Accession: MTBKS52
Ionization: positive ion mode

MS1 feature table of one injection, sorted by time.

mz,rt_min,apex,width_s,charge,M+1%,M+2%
561.044,4.04,3.5e1,2,-,-,-
110.016,4.04,1.4e1,5,-,-,-
592.108,4.06,6.3e1,3,-,-,-
664.072,4.06,5.3e1,4,-,-,-
549.147,4.06,2.2e1,4,-,-,-
620.077,4.06,2.0e1,4,-,-,-
665.071,4.07,4.3e1,3,-,-,-
603.115,4.07,3.1e1,4,-,-,-
569.988,4.07,1.4e1,4,-,-,-
604.110,4.08,1.3e1,3,-,-,-
727.205,4.09,6.4e1,4,-,-,-
293.064,4.10,5.0e1,5,-,-,-
787.209,4.10,4.2e1,2,-,-,-
113.966,4.11,3.5e1,4,-,-,-
112.958,4.11,1.5e1,11,-,-,-
401.156,4.12,1.6e1,4,-,-,-
159.101,4.15,3.0e1,3,-,-,-
112.013,4.15,1.6e1,4,-,-,-
618.057,4.16,6.2e1,4,-,-,-
588.138,4.16,3.1e1,4,-,-,-
592.117,4.17,4.1e1,3,-,-,-
619.073,4.17,4.0e1,5,-,-,-
310.037,4.17,3.1e1,3,-,-,-
330.551,4.17,2.4e1,5,-,-,-
659.085,4.17,1.4e1,3,-,-,-
664.076,4.18,4.3e1,4,-,-,-
708.084,4.18,1.4e1,3,-,-,-
111.022,4.19,3.8e1,5,-,-,-
563.201,4.19,3.4e1,4,-,-,-
303.138,4.19,2.7e1,3,-,-,-
634.226,4.23,3.6e1,2,-,-,-
177.052,4.23,2.1e1,5,-,-,-
115.963,4.24,1.6e1,14,-,-,-
611.163,4.25,4.0e1,4,-,-,-
159.964,4.25,1.4e1,5,-,-,-
612.154,4.25,1.2e1,2,-,-,-
111.018,4.26,3.8e1,19,-,-,-
186.956,4.26,2.7e1,5,-,-,-
593.148,4.26,2.1e1,9,-,-,-
130.966,4.27,5.3e1,10,-,-,-
128.950,4.27,4.4e1,10,-,-,-
449.107,4.28,5.9e1,3,-,-,-
650.084,4.29,5.0e1,4,-,-,-
1211.301,4.29,3.3e1,3,-,-,-
563.199,4.29,3.3e1,4,-,-,-
533.159,4.29,2.0e1,5,-,-,-
694.080,4.29,1.9e1,3,-,-,-
648.578,4.29,1.5e1,3,-,-,-
651.084,4.30,3.9e1,3,-,-,-
529.043,4.30,3.2e1,4,-,-,-
636.235,4.30,4.2e1,2,-,-,-
158.004,4.30,1.1e1,4,-,-,-
130.968,4.32,5.4e1,20,-,-,-
128.950,4.34,3.7e1,4,-,-,-
151.044,4.34,1.3e1,3,-,-,-
110.017,4.35,1.3e1,12,-,-,-
100.509,4.37,1.5e1,6,-,-,-
169.978,4.37,1.5e1,3,-,-,-
395.095,4.39,5.3e1,2,-,-,-
1021.203,4.39,1.3e1,3,-,-,-
105.033,4.40,5.2e1,3,-,-,-
197.080,4.40,3.9e1,3,-,-,-
811.119,4.40,3.4e1,4,-,-,-
536.236,4.40,1.8e1,3,-,-,-
799.158,4.40,1.7e1,3,-,-,-
365.142,4.40,1.3e1,3,-,-,-
771.215,4.41,2.8e1,4,-,-,-
145.929,4.41,1.3e1,7,-,-,-
819.196,4.42,6.5e1,3,1,50,-
809.183,4.42,5.3e1,4,-,-,-
841.121,4.42,5.1e1,3,-,-,-
665.093,4.42,2.7e1,5,-,-,-
340.054,4.42,2.3e1,3,-,-,-
843.118,4.42,1.7e1,3,-,-,-
145.933,4.42,1.6e1,5,-,-,-
1302.263,4.43,4.8e1,3,-,-,-
801.182,4.43,4.5e1,4,1,57,-
840.130,4.43,4.3e1,5,-,-,-
1465.285,4.43,2.9e1,3,-,-,-
577.155,4.43,2.6e1,3,-,-,-
219.102,4.44,4.7e1,3,-,-,-
186.958,4.46,3.7e1,5,-,-,-
623.242,4.46,1.2e1,4,-,-,-
235.179,4.46,2.1e1,4,-,-,-
112.964,4.46,1.7e1,5,-,-,-
579.172,4.47,4.0e1,6,-,-,-
737.068,4.47,3.3e1,4,-,-,-
155.035,4.47,2.4e1,4,-,-,-
577.164,4.47,2.2e1,3,-,-,-
580.185,4.47,1.7e1,5,-,-,-
114.968,4.47,1.6e1,3,-,-,-
249.108,4.48,1.8e1,5,-,-,-
346.229,4.48,1.2e1,3,-,-,-
141.960,4.50,3.5e1,7,-,-,-
111.020,4.50,3.0e1,8,-,-,-
736.747,4.50,2.9e1,4,-,-,-
112.014,4.50,1.8e1,11,-,-,-
111.986,4.50,1.8e1,11,-,-,-
801.216,4.51,4.9e1,4,-,-,-
114.963,4.51,1.2e1,3,-,-,-
803.214,4.52,1.5e1,4,-,-,-
596.171,4.52,5.0e1,4,-,-,-
716.142,4.53,3.3e1,3,-,-,-
128.952,4.57,5.8e1,28,-,-,-
111.982,4.57,2.0e1,6,-,-,-
758.196,4.57,2.2e1,3,-,-,-
579.156,4.58,1.8e1,3,-,-,-
110.017,4.58,1.7e1,11,-,-,-
112.962,4.58,1.4e1,4,-,-,-
159.966,4.59,1.2e1,8,-,-,-
158.003,4.61,1.4e1,7,-,-,-
581.154,4.62,3.2e1,5,-,-,-
342.220,4.63,2.5e1,3,-,-,-
370.253,4.63,2.2e1,3,-,-,-
378.098,4.63,1.3e1,3,-,-,-
543.183,4.65,6.7e1,3,-,-,-
595.162,4.65,5.8e1,22,1,44,-
559.154,4.66,3.4e1,3,-,-,-
554.241,4.66,2.4e1,2,-,-,-
759.204,4.67,2.0e1,6,-,-,-
610.204,4.67,1.7e1,5,-,-,-
552.230,4.67,1.4e1,4,-,-,-
115.968,4.67,1.3e1,3,-,-,-
609.180,4.68,2.9e1,5,-,-,-
577.153,4.68,4.2e1,10,-,-,-
332.153,4.68,2.0e1,4,-,-,-
541.233,4.68,1.5e1,4,-,-,-
540.241,4.69,5.3e1,3,-,-,-
789.226,4.69,1.3e1,5,-,-,-
584.235,4.70,2.4e1,3,-,-,-
112.957,4.71,1.3e1,3,-,-,-
102.090,4.72,1.3e1,4,-,-,-
557.161,4.73,4.2e1,3,-,-,-
533.202,4.73,2.4e1,3,-,-,-
157.998,4.73,1.6e1,5,-,-,-
655.189,4.75,6.5e1,3,-,-,-
479.123,4.76,5.1e1,4,-,-,-
578.152,4.78,1.5e1,7,-,-,-
343.123,4.78,1.5e1,4,-,-,-
596.169,4.78,1.3e1,6,-,-,-
787.238,4.79,1.5e1,5,-,-,-
130.967,4.79,6.2e1,28,-,-,-
112.017,4.80,2.2e1,10,-,-,-
145.926,4.80,1.7e1,4,-,-,-
100.508,4.80,1.4e1,12,-,-,-
577.146,4.81,3.9e1,4,-,-,-
186.961,4.82,3.4e1,9,-,-,-
207.065,4.83,5.3e1,4,-,-,-
624.268,4.84,2.1e1,4,-,-,-
374.997,4.84,2.1e1,5,-,-,-
165.055,4.84,1.6e1,4,-,-,-
855.138,4.85,6.4e1,3,-,-,-
147.042,4.85,6.9e1,4,-,-,-
800.201,4.85,3.9e1,5,-,-,-
805.465,4.85,3.1e1,2,-,-,-
857.152,4.85,2.9e1,2,-,-,-
429.069,4.86,1.7e1,4,-,-,-
743.569,4.86,1.4e1,2,-,-,-
827.133,4.88,2.7e1,5,-,-,-
1542.416,4.88,2.5e1,3,-,-,-
776.107,4.88,2.1e1,4,-,-,-
794.186,4.89,5.5e1,4,-,-,-
413.064,4.89,4.2e1,4,-,-,-
648.078,4.89,3.1e1,5,-,-,-
649.080,4.89,2.8e1,4,-,-,-
171.989,4.89,1.4e1,4,-,-,-
1564.341,4.90,1.5e1,3,-,-,-
145.930,4.90,1.8e1,10,-,-,-
509.120,4.91,5.5e1,3,-,-,-
115.963,4.92,1.5e1,9,-,-,-
114.969,4.93,1.2e1,4,-,-,-
301.074,4.94,3.5e1,4,-,-,-
225.074,4.94,2.6e1,3,-,-,-
577.158,4.96,5.8e1,7,-,-,-
111.983,4.96,2.1e1,4,-,-,-
182.188,4.97,5.4e1,3,-,-,-
401.157,4.97,3.5e1,3,-,-,-
581.151,4.97,2.5e1,4,-,-,-
130.966,4.98,5.7e1,15,-,-,-
355.118,4.98,4.9e1,5,-,-,-
141.960,4.98,3.9e1,5,-,-,-
347.076,4.99,4.6e1,4,-,-,-
595.167,5.01,4.9e1,11,-,-,-
672.188,5.01,3.4e1,5,-,-,-
671.194,5.01,7.4e1,5,-,-,-
110.018,5.01,1.8e1,7,-,-,-
569.316,5.03,5.0e1,4,-,-,-
493.120,5.03,2.5e1,4,-,-,-
642.192,5.04,2.9e1,4,-,-,-
570.310,5.05,1.9e1,3,-,-,-
112.961,5.05,1.3e1,4,-,-,-
159.960,5.06,1.3e1,5,-,-,-
154.990,5.07,1.7e1,7,-,-,-
141.960,5.08,4.2e1,8,-,-,-
100.505,5.09,1.2e1,7,-,-,-
509.123,5.10,6.0e1,4,-,-,-
158.002,5.10,1.8e1,7,-,-,-
689.215,5.10,1.8e1,3,-,-,-
447.179,5.11,5.5e1,4,-,-,-
186.958,5.11,4.5e1,8,-,-,-
143.958,5.11,1.3e1,4,-,-,-
115.970,5.11,1.2e1,4,-,-,-
463.144,5.12,1.7e1,4,-,-,-
177.054,5.12,1.7e1,5,-,-,-
112.013,5.13,1.8e1,3,-,-,-
127.038,5.13,1.3e1,4,-,-,-
569.185,5.14,6.0e1,3,-,-,-
594.272,5.17,2.7e1,8,-,-,-
639.193,5.18,5.5e1,3,-,-,-
112.015,5.22,2.7e1,8,-,-,-
191.143,5.23,2.6e1,3,-,-,-
209.154,5.23,4.2e1,3,-,-,-
110.017,5.23,1.6e1,22,-,-,-
263.976,5.24,3.3e1,3,-,-,-
892.174,5.25,2.3e1,3,-,-,-
123.047,5.25,1.9e1,4,-,-,-
112.963,5.25,1.2e1,7,-,-,-
891.182,5.26,6.1e1,3,-,-,-
801.240,5.26,1.9e1,3,-,-,-
115.963,5.28,1.8e1,5,-,-,-
546.040,5.29,2.5e1,3,-,-,-
1530.292,5.29,3.1e1,3,1,125,-
426.026,5.29,1.9e1,4,-,-,-
758.202,5.29,1.5e1,4,-,-,-
525.117,5.30,4.3e1,4,-,-,-
1040.185,5.30,4.1e1,3,-,-,-
330.076,5.30,1.9e1,5,-,-,-
592.053,5.31,6.7e1,3,-,-,-
766.285,5.31,1.3e1,5,-,-,-
955.236,5.32,2.4e1,3,-,-,-
799.151,5.34,1.5e1,3,-,-,-
409.167,5.34,1.3e1,4,-,-,-
133.101,5.34,5.1e1,3,-,-,-
393.191,5.35,6.5e1,3,-,-,-
191.143,5.35,5.9e1,3,-,-,-
171.993,5.38,1.8e1,8,-,-,-
117.937,5.38,1.3e1,7,-,-,-
130.966,5.39,7.4e1,24,-,-,-
115.967,5.39,1.5e1,5,-,-,-
835.262,5.40,3.2e1,3,1,56,-
114.970,5.40,1.3e1,5,-,-,-
837.241,5.40,1.2e1,5,-,-,-
520.224,5.40,3.5e1,8,-,-,-
169.977,5.41,1.5e1,8,-,-,-
775.188,5.45,1.6e1,3,-,-,-
159.963,5.45,1.4e1,12,-,-,-
186.956,5.47,4.8e1,9,-,-,-
660.200,5.47,4.6e1,4,-,-,-
111.982,5.48,2.4e1,16,-,-,-
112.961,5.48,1.5e1,5,-,-,-
661.190,5.48,1.4e1,3,-,-,-
744.214,5.50,6.2e1,3,-,-,-
141.959,5.50,4.7e1,4,-,-,-
772.214,5.51,1.2e1,7,-,-,-
331.081,5.52,6.8e1,3,-,-,-
711.185,5.53,3.9e1,4,-,-,-
963.270,5.53,2.5e1,5,-,-,-
722.211,5.53,2.4e1,4,-,-,-
672.186,5.53,1.8e1,4,-,-,-
788.125,5.53,1.2e1,5,1,50,-
285.167,5.54,1.1e1,5,-,-,-
671.202,5.55,2.5e1,5,-,-,-
715.178,5.56,3.2e1,4,-,-,-
802.234,5.56,2.0e1,6,-,-,-
801.218,5.56,5.4e1,3,-,-,-
595.293,5.57,2.2e1,4,-,-,-
558.158,5.57,1.4e1,3,-,-,-
158.008,5.60,1.3e1,4,-,-,-
186.960,5.61,4.7e1,15,-,-,-
100.508,5.61,1.8e1,13,-,-,-
115.965,5.61,2.3e1,6,-,-,-
741.219,5.62,2.9e1,3,-,-,-
110.017,5.63,2.3e1,4,-,-,-
401.154,5.63,1.6e1,4,-,-,-
720.213,5.64,2.6e1,4,-,-,-
719.219,5.65,7.1e1,4,-,-,-
661.210,5.65,1.5e1,4,-,-,-
111.985,5.66,2.3e1,8,-,-,-
743.242,5.66,1.8e1,3,-,-,-
803.245,5.67,4.6e1,5,-,-,-
209.077,5.67,1.2e1,4,-,-,-
171.992,5.67,1.9e1,5,-,-,-
141.956,5.68,4.4e1,3,-,-,-
405.117,5.68,1.7e1,5,-,-,-
149.952,5.69,1.3e1,4,-,-,-
149.947,5.70,1.3e1,4,-,-,-
143.959,5.70,1.2e1,10,-,-,-
568.169,5.71,1.8e1,4,-,-,-
110.020,5.72,1.5e1,5,-,-,-
773.255,5.73,3.4e1,4,-,-,-
158.004,5.75,1.8e1,5,-,-,-
117.939,5.75,1.4e1,6,-,-,-
145.929,5.76,1.8e1,11,-,-,-
169.977,5.78,2.3e1,14,-,-,-
331.078,5.80,6.6e1,4,-,-,-
100.509,5.81,1.5e1,20,-,-,-
114.968,5.83,1.8e1,8,-,-,-
141.959,5.86,5.4e1,26,-,-,-
169.976,5.88,2.2e1,7,-,-,-
241.884,5.89,1.1e1,5,-,-,-
775.199,5.89,2.0e1,4,-,-,-
236.171,5.89,1.3e1,5,-,-,-
237.957,5.91,5.9e1,4,-,-,-
139.035,5.91,5.3e1,6,-,-,-
149.948,5.92,1.2e1,6,-,-,-
358.143,5.94,3.6e1,4,-,-,-
186.960,5.96,4.5e1,7,-,-,-
159.964,5.97,1.2e1,5,-,-,-
111.979,5.98,2.0e1,7,-,-,-
211.135,6.00,2.6e1,4,-,-,-
1705.092,6.01,1.3e1,5,-,-,-
469.112,6.03,3.0e1,3,-,-,-
112.957,6.03,1.3e1,6,-,-,-
117.955,6.05,1.2e1,7,-,-,-
700.203,6.05,3.8e1,5,-,-,-
111.984,6.08,2.8e1,11,-,-,-
775.202,6.08,2.0e1,4,-,-,-
827.259,6.08,1.9e1,3,-,-,-
115.967,6.08,1.9e1,5,-,-,-
143.959,6.08,1.3e1,5,-,-,-
158.006,6.08,1.3e1,5,-,-,-
331.085,6.11,3.1e1,4,-,-,-
629.137,6.12,3.0e1,4,-,-,-
690.213,6.13,6.6e1,5,-,-,-
149.953,6.14,1.6e1,6,-,-,-
145.930,6.14,1.4e1,6,-,-,-
154.995,6.14,1.3e1,4,-,-,-
110.017,6.16,2.5e1,27,-,-,-
139.983,6.16,1.3e1,4,-,-,-
145.927,6.18,2.2e1,3,-,-,-
112.962,6.18,2.1e1,7,-,-,-
557.163,6.22,5.8e1,4,-,-,-
659.193,6.22,3.2e1,4,-,-,-
159.969,6.22,1.4e1,8,-,-,-
186.956,6.22,5.0e1,11,-,-,-
156.969,6.22,1.3e1,5,-,-,-
115.078,6.24,1.4e1,3,-,-,-
689.211,6.28,7.0e1,6,1,30,-
527.153,6.28,1.2e1,4,-,-,-
689.198,6.29,6.3e1,6,-,-,-
169.981,6.29,1.6e1,7,-,-,-
114.968,6.29,1.5e1,6,-,-,-
145.929,6.29,1.3e1,6,-,-,-
161.137,6.30,1.2e1,4,-,-,-
399.201,6.31,2.2e1,4,-,-,-
613.157,6.33,1.8e1,3,-,-,-
117.936,6.34,1.4e1,3,-,-,-
128.952,6.35,6.5e1,105,-,-,-
478.144,6.35,2.2e1,5,-,-,-
447.217,6.35,2.0e1,3,-,-,-
169.975,6.37,2.1e1,4,-,-,-
111.983,6.38,2.7e1,12,-,-,-
547.284,6.39,3.6e1,5,-,-,-
803.220,6.40,4.2e1,6,-,-,-
810.266,6.40,4.2e1,4,-,-,-
778.228,6.40,4.1e1,5,1,44,-
115.965,6.40,2.3e1,13,-,-,-
272.106,6.40,1.3e1,6,-,-,-
139.983,6.41,1.3e1,5,-,-,-
871.158,6.42,1.3e1,3,-,-,-
112.015,6.43,3.4e1,16,-,-,-
779.241,6.44,1.7e1,2,-,-,-
195.134,6.44,1.4e1,5,-,-,-
141.961,6.44,5.7e1,21,-,-,-
112.959,6.44,1.9e1,8,-,-,-
729.196,6.45,3.6e1,5,-,-,-
169.980,6.45,2.2e1,10,-,-,-
149.951,6.45,1.2e1,4,-,-,-
112.517,6.46,1.2e1,4,-,-,-
419.093,6.48,4.6e1,4,1,38,-
156.970,6.48,1.3e1,3,-,-,-
139.991,6.49,1.1e1,4,-,-,-
117.957,6.50,1.3e1,5,-,-,-
186.957,6.51,5.3e1,16,-,-,-
171.995,6.53,1.2e1,4,-,-,-
143.956,6.54,1.4e1,5,-,-,-
100.508,6.55,2.3e1,6,-,-,-
111.524,6.55,1.2e1,3,-,-,-
171.989,6.58,1.5e1,6,-,-,-
258.885,6.59,1.3e1,8,-,-,-
111.983,6.60,2.8e1,7,-,-,-
112.957,6.60,1.8e1,10,-,-,-
184.975,6.60,1.4e1,3,-,-,-
549.304,6.60,2.4e1,6,-,-,-
171.993,6.60,1.3e1,2,-,-,-
139.987,6.63,1.7e1,6,-,-,-
158.003,6.66,1.6e1,7,-,-,-
800.305,6.66,1.3e1,4,-,-,-
141.960,6.68,5.5e1,12,-,-,-
112.015,6.68,3.5e1,19,-,-,-
171.992,6.68,1.7e1,4,-,-,-
115.964,6.69,2.4e1,16,-,-,-
145.929,6.69,1.4e1,9,-,-,-
117.936,6.70,1.1e1,9,-,-,-
111.983,6.71,3.0e1,10,-,-,-
303.884,6.71,1.2e1,6,-,-,-
186.960,6.71,5.8e1,4,-,-,-
114.973,6.72,1.5e1,6,-,-,-
184.985,6.72,1.2e1,6,-,-,-
128.950,6.74,6.6e1,15,-,-,-
